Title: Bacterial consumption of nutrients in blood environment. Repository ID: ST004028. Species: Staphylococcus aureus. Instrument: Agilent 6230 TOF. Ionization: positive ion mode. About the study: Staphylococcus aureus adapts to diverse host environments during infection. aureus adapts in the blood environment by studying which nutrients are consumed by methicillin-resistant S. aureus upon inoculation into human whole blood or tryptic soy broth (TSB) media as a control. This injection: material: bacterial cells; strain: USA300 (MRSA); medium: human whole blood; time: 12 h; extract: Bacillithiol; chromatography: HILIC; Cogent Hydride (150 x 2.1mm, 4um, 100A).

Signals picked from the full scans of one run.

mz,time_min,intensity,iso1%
608.919,13.83,1.0e4,-
861.262,13.83,8.0e3,-
857.463,13.85,3.4e4,-
459.308,13.85,1.1e4,-
609.121,13.85,8.2e3,-
84.995,13.87,1.3e4,-
236.091,13.87,1.1e4,-
608.708,13.87,1.0e4,-
512.773,13.87,9.7e3,-
512.521,13.87,9.3e3,76
486.273,13.87,8.9e3,-
608.348,13.87,8.5e3,-
952.842,13.88,1.3e4,-
365.174,13.88,1.1e4,-
546.300,13.88,8.7e3,-
112.552,13.90,1.2e4,-
486.023,13.90,8.8e3,-
970.529,13.92,9.4e3,98
647.359,13.92,8.6e3,117
292.212,13.92,8.5e3,-
981.518,13.92,7.9e3,106
235.117,13.93,1.5e4,-
632.026,13.93,1.4e4,101
355.708,13.93,1.4e4,-
355.963,13.93,1.2e4,-
445.285,13.93,1.2e4,-
246.126,13.93,9.8e3,-
213.104,13.93,9.7e3,-
779.605,13.95,3.6e4,-
254.238,13.95,3.0e4,-
410.990,13.95,1.1e4,-
281.249,13.97,1.2e4,-
783.494,13.97,1.0e4,-
781.691,13.97,9.8e3,-
474.276,13.97,9.5e3,-
444.930,13.97,8.8e3,-
619.024,13.97,8.4e3,134
458.994,13.97,7.8e3,-
779.877,13.98,2.0e4,-
464.523,13.98,1.9e4,69
